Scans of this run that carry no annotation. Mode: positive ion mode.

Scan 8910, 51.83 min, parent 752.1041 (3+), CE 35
• 675.6303 → 10
• 713.2948 → 54
• 907.8204 → 17
• 1012.8340 → 67
• 1013.7355 → 13
• 1069.4001 → 22
• 1877.4381 → 13
• 1907.9969 → 19
• 1936.1766 → 5
• 1944.5160 → 7
• 1946.1350 → 6
• 1954.7249 → 7
• 1960.2302 → 6
• 1963.7540 → 15
• 1972.1866 → 6
• 1980.5521 → 8
• 1981.3445 → 11
• 1992.2076 → 6
• 1993.1339 → 100
• 1996.7479 → 6
• 1997.4742 → 10
• 1999.1732 → 21

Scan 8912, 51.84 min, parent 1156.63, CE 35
• 456.0049 → 29
• 464.4988 → 19
• 486.1732 → 29
• 583.2227 → 46
• 697.2783 → 11
• 755.2188 → 7
• 759.2000 → 16
• 778.8734 → 6
• 790.3023 → 20
• 844.7184 → 21
• 961.6680 → 66
• 971.2699 → 8
• 988.0950 → 7
• 993.6650 → 36
• 1026.1855 → 82
• 1032.6038 → 100
• 1056.4600 → 8
• 1097.6068 → 27
• 1098.2876 → 77
• 1115.1870 → 9
• 1121.7339 → 16
• 1138.3269 → 40

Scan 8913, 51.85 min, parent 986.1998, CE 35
• 682.8474 → 25
• 742.2161 → 51
• 742.9530 → 23
• 754.4593 → 21
• 819.7211 → 17
• 825.8119 → 44
• 826.6051 → 25
• 847.4824 → 23
• 876.5819 → 27
• 908.1698 → 46
• 915.4480 → 27
• 929.4309 → 59
• 937.9707 → 24
• 943.2538 → 28
• 955.1400 → 24
• 956.1676 → 46
• 956.9021 → 68
• 959.3999 → 29
• 965.7405 → 100
• 966.3984 → 25
• 967.8354 → 19
• 970.1044 → 47

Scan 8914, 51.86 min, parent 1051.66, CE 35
• 466.8457 → 7
• 603.6802 → 17
• 678.7346 → 22
• 869.1691 → 26
• 984.4769 → 12
• 1003.3335 → 100

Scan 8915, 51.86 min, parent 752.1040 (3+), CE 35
• 713.0707 → 56
• 907.7734 → 17
• 1012.6648 → 42
• 1069.1899 → 25
• 1867.0060 → 15
• 1888.5844 → 11
• 1892.2572 → 16
• 1910.1193 → 15
• 1916.6881 → 30
• 1925.3624 → 12
• 1930.8304 → 23
• 1942.6713 → 32
• 1949.4965 → 52
• 1955.8190 → 12
• 1965.6591 → 12
• 1972.5521 → 24
• 1973.4583 → 15
• 1974.9783 → 19
• 1981.8119 → 31
• 1988.8634 → 13
• 1993.8380 → 100
• 1995.0123 → 82

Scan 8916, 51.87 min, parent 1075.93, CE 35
• 580.2676 → 9
• 742.6837 → 26
• 757.8620 → 5
• 973.1144 → 39
• 1035.4480 → 76
• 1054.6833 → 100
• 1060.0168 → 13

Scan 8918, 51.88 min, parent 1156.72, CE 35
• 338.1482 → 28
• 700.9431 → 25
• 714.6292 → 15
• 773.9557 → 22
• 840.2726 → 100
• 882.5463 → 72
• 909.3828 → 42
• 974.1479 → 30
• 1021.2609 → 23
• 1046.2438 → 97
• 1082.4453 → 68
• 1089.3474 → 9
• 1097.5416 → 12
• 1099.8051 → 34
• 1115.5590 → 47
• 1124.1570 → 36
• 1138.4825 → 19

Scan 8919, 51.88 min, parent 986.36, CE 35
• 504.1123 → 20
• 624.7404 → 15
• 721.2627 → 15
• 742.5040 → 18
• 791.7423 → 24
• 855.0333 → 33
• 865.3842 → 30
• 873.7339 → 19
• 881.7407 → 29
• 884.1747 → 37
• 888.0957 → 21
• 900.6772 → 50
• 905.9968 → 17
• 917.6526 → 21
• 936.2343 → 36
• 942.5736 → 35
• 950.9265 → 22
• 960.6023 → 26
• 965.6609 → 100
• 967.9663 → 18
• 969.4661 → 31
• 970.4688 → 38

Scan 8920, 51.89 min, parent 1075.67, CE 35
• 615.4084 → 39
• 624.5126 → 61
• 791.8099 → 78
• 856.7627 → 57
• 892.6359 → 57
• 1035.5477 → 81
• 1043.3776 → 100
• 1056.1798 → 16

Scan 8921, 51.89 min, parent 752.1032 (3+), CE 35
• 713.3485 → 59
• 907.7307 → 18
• 1012.5681 → 17
• 1013.2021 → 30
• 1069.3491 → 21
• 1070.1807 → 8
• 1870.2667 → 8
• 1906.8723 → 24
• 1911.9989 → 12
• 1931.5514 → 8
• 1934.2434 → 18
• 1948.6049 → 13
• 1957.2590 → 26
• 1959.2516 → 7
• 1960.7262 → 44
• 1964.3947 → 7
• 1973.5096 → 27
• 1977.2802 → 100
• 1979.4254 → 8
• 1990.9885 → 91
• 1992.5280 → 9
• 1999.1420 → 13

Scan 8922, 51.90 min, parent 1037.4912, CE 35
• 485.7055 → 11
• 562.5339 → 7
• 707.8949 → 30
• 730.3624 → 14
• 790.2839 → 41
• 827.6525 → 34
• 848.3871 → 23
• 889.5273 → 47
• 915.1543 → 100
• 923.8380 → 55
• 985.3994 → 28
• 989.6499 → 32
• 991.7026 → 16
• 994.3683 → 24
• 1005.3337 → 10
• 1020.7073 → 33

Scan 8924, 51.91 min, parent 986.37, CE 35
• 643.3552 → 18
• 676.7972 → 32
• 792.2678 → 22
• 855.9188 → 17
• 857.7703 → 26
• 866.2821 → 40
• 870.3550 → 24
• 874.4312 → 23
• 895.5887 → 20
• 897.9083 → 25
• 898.8834 → 24
• 900.0558 → 54
• 918.0586 → 45
• 941.0846 → 61
• 941.7295 → 62
• 942.4072 → 17
• 955.4312 → 31
• 965.2949 → 100
• 968.8931 → 57
• 969.6449 → 48
• 970.8394 → 72
• 975.7231 → 17

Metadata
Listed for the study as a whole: food metagenome, blank sample
MS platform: LTQ-FT (Thermo Fisher Scientific)
Run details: organism: food metagenome; food: Liquid milk
Data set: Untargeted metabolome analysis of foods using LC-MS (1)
